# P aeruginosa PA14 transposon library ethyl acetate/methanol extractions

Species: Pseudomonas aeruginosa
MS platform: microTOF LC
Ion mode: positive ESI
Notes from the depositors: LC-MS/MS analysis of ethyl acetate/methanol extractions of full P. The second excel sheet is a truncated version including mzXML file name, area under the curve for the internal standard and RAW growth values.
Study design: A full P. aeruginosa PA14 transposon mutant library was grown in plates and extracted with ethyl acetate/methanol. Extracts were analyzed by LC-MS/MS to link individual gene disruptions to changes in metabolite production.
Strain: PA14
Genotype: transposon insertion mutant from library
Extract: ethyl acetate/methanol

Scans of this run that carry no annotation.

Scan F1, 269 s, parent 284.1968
Ion m/z, rel_int
146.062, 13
147.058, 6
156.078, 8
158.060, 29
159.068, 85
160.074, 18
162.055, 35
168.081, 5
171.070, 7
172.076, 22
174.054, 14
175.062, 47
176.067, 7
183.067, 15
184.075, 59
185.082, 17
186.063, 28
188.072, 16
196.075, 6
198.091, 100
199.098, 17
200.075, 5
202.086, 8
212.108, 15
226.122, 10
240.138, 8
268.170, 9
284.197, 29

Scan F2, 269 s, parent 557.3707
Ion m/z, rel_int
159.071, 5
186.083, 6
240.131, 4
270.186, 88
271.193, 12
272.201, 100
273.205, 14
284.198, 11
285.214, 4
286.179, 41
287.180, 11
288.197, 46
289.202, 11
298.228, 3

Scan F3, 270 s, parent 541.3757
Ion m/z, rel_int
186.085, 3
270.183, 100
271.191, 21
272.200, 81
273.207, 10
286.183, 7
321.135, 3

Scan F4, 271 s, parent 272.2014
Ion m/z, rel_int
158.058, 1
159.068, 37
160.072, 5
168.081, 3
172.076, 19
173.081, 3
175.062, 6
184.075, 27
185.081, 13
186.089, 5
188.071, 2
198.091, 2
270.186, 39
272.201, 100

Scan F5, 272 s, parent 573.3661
Ion m/z, rel_int
159.060, 3
284.197, 5
286.179, 100
287.181, 21
288.194, 70
289.197, 19
298.209, 4

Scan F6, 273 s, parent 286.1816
Ion m/z, rel_int
130.066, 6
144.046, 5
146.060, 8
147.067, 5
156.080, 4
158.059, 18
159.068, 74
160.072, 11
162.055, 23
172.075, 34
173.080, 4
174.054, 7
175.062, 38
176.066, 7
183.069, 15
184.075, 53
185.082, 10
186.084, 21
188.069, 11
198.092, 58
199.095, 11
202.085, 5
212.105, 7
226.122, 6
240.139, 9
270.188, 4
284.200, 17
286.181, 100

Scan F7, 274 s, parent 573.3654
Ion m/z, rel_int
168.083, 3
199.092, 6
201.106, 5
212.099, 4
250.271, 5
270.206, 4
272.196, 5
273.221, 3
284.205, 17
285.214, 5
286.179, 100
287.183, 14
288.196, 80
289.199, 13
290.187, 4
298.221, 8
299.217, 11
300.206, 5
399.852, 4
427.211, 5
447.093, 5

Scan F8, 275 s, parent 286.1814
Ion m/z, rel_int
144.044, 5
146.057, 10
156.079, 4
158.060, 16
159.067, 75
160.072, 11
162.054, 18
172.075, 30
173.081, 6
174.053, 5
175.061, 38
176.070, 8
183.066, 11
184.075, 48
185.081, 10
186.070, 4
188.071, 11
189.076, 4
198.091, 65
199.095, 14
202.085, 4
212.108, 10
214.120, 4
226.122, 7
240.138, 10
268.173, 4
284.200, 21
286.180, 100

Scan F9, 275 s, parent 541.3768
Ion m/z, rel_int
270.185, 100
271.189, 14
272.201, 78
273.204, 9

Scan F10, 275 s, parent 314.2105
Ion m/z, rel_int
128.053, 4
142.063, 5
143.091, 5
146.061, 8
156.076, 7
158.060, 19
159.067, 39
160.074, 14
172.074, 26
173.078, 10
174.051, 15
175.061, 22
184.075, 32
185.081, 17
187.078, 5
196.074, 8
198.090, 22
199.099, 8
201.107, 5
203.085, 10
222.101, 5
225.113, 6
227.036, 8
228.105, 5
290.882, 5
296.199, 16
298.213, 7
314.214, 100

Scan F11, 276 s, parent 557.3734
Ion m/z, rel_int
270.186, 82
271.187, 16
272.200, 100
273.205, 16
284.199, 6
286.179, 49
287.182, 9
288.194, 32
289.199, 10

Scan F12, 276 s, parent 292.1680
Ion m/z, rel_int
123.054, 5
131.071, 6
146.051, 6
148.070, 11
149.077, 6
158.057, 6
159.067, 11
160.072, 17
161.072, 10
163.052, 5
172.073, 17
173.078, 16
174.081, 5
175.061, 28
176.068, 10
177.063, 11
178.061, 9
186.094, 6
188.098, 10
189.077, 17
190.077, 7
201.097, 5
230.133, 10
242.051, 6
243.133, 6
288.201, 13
289.199, 100
290.203, 88
